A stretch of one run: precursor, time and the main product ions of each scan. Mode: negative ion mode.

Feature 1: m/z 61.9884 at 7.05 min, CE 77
above 20% of base peak: 61.988
5-20%: 45.994

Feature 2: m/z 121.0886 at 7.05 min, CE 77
above 20% of base peak: 121.089
below 5%: 121.030	121.066	121.125

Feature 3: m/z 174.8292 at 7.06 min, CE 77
above 20% of base peak: 174.829
below 5%: 71.567	44.206	67.693	73.814	50.394	46.086

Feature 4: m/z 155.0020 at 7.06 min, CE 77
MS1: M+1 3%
above 20% of base peak: 47.352	77.596	66.717	45.072	83.139

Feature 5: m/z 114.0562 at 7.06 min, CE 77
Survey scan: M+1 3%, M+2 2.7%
above 20% of base peak: 114.056
below 5%: 45.859

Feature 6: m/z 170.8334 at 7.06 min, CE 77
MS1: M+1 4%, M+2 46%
above 20% of base peak: 170.834
below 5%: 127.077	52.006

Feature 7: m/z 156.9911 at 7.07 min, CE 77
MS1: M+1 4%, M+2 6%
above 20% of base peak: 59.014
5-20%: 112.923	44.627	62.634	76.222	142.579	40.251	43.429
below 5%: 40.441

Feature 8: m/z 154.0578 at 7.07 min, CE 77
above 20% of base peak: 48.000
5-20%: 79.936	81.034	115.934	54.961

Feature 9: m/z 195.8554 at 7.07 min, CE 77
above 20% of base peak: 61.988
5-20%: 114.056
below 5%: 135.941	193.128	144.095

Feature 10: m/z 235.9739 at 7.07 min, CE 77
above 20% of base peak: 59.014
5-20%: 191.982	71.077	143.946	112.116	63.903

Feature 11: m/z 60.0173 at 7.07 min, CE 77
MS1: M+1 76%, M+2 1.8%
above 20% of base peak: 60.017

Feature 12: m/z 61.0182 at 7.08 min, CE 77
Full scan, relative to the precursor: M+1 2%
above 20% of base peak: 61.018

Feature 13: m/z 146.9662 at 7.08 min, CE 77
above 20% of base peak: 61.988
below 5%: 45.994

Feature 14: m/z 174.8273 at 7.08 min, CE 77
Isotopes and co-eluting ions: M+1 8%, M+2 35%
above 20% of base peak: 174.829
below 5%: 132.541	94.483	107.742	54.015	137.686	47.147	98.862	48.158	136.694

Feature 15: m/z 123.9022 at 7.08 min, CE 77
above 20% of base peak: 123.902
5-20%: 97.127
below 5%: 85.983

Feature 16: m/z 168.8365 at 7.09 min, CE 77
above 20% of base peak: 168.837
below 5%: 129.675	59.101	159.943

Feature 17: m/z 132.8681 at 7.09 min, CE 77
above 20% of base peak: 132.868
below 5%: 95.253	45.589	51.499

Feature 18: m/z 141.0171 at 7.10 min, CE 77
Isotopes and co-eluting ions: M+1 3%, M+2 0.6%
above 20% of base peak: 59.014

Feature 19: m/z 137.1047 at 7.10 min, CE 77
above 20% of base peak: 137.105
below 5%: 135.097

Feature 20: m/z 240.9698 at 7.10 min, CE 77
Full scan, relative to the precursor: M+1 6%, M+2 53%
above 20% of base peak: 59.014
5-20%: 125.229	74.293	130.184

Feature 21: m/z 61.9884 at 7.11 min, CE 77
above 20% of base peak: 61.988
5-20%: 45.994

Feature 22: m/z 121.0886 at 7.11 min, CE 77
above 20% of base peak: 121.089
below 5%: 121.030	121.014

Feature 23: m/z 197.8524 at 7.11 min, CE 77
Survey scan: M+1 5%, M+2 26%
above 20% of base peak: 61.988
5-20%: 45.994

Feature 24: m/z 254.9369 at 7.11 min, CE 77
above 20% of base peak: 119.073	254.938	117.058	218.960	244.776

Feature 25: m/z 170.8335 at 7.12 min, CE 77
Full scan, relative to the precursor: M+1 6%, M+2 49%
above 20% of base peak: 170.834
below 5%: 127.076	117.971	66.931

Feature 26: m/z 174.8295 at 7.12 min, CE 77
above 20% of base peak: 174.829
below 5%: 50.118	59.014	81.242	48.234	43.519	94.475	91.708	102.580	117.787

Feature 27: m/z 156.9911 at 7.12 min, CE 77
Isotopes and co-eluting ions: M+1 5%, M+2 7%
above 20% of base peak: 59.014
below 5%: 53.583	57.705	120.342

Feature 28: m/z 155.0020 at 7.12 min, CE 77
above 20% of base peak: 61.773	141.114	47.676	50.469	131.277

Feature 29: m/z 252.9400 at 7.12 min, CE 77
above 20% of base peak: 119.073	216.964	252.943

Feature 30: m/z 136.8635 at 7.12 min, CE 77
above 20% of base peak: 136.863
below 5%: 115.901

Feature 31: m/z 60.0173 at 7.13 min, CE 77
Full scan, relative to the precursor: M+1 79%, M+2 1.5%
above 20% of base peak: 60.017

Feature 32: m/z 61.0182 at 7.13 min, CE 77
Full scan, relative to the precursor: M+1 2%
above 20% of base peak: 61.018

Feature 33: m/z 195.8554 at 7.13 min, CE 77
above 20% of base peak: 61.988
5-20%: 114.056
below 5%: 45.994	76.981

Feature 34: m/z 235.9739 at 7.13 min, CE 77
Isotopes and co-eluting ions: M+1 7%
above 20% of base peak: 59.014
5-20%: 157.670	51.303	71.511	153.892

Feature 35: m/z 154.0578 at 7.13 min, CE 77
above 20% of base peak: 48.000
5-20%: 77.482	66.760	45.110	54.844	99.187	40.452	43.497

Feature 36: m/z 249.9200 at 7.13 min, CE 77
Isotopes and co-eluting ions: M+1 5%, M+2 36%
above 20% of base peak: 114.056	213.944	249.919
5-20%: 52.034

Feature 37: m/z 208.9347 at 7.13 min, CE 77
above 20% of base peak: 69.981	55.550	56.458	64.704

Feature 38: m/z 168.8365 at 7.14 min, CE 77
above 20% of base peak: 168.837
below 5%: 42.737	62.440	137.549

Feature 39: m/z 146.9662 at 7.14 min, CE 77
above 20% of base peak: 61.988
below 5%: 45.994

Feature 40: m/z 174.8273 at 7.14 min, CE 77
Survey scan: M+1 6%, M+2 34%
above 20% of base peak: 174.829
below 5%: 69.849	46.710

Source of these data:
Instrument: Thermo Orbitrap Exploris 240
This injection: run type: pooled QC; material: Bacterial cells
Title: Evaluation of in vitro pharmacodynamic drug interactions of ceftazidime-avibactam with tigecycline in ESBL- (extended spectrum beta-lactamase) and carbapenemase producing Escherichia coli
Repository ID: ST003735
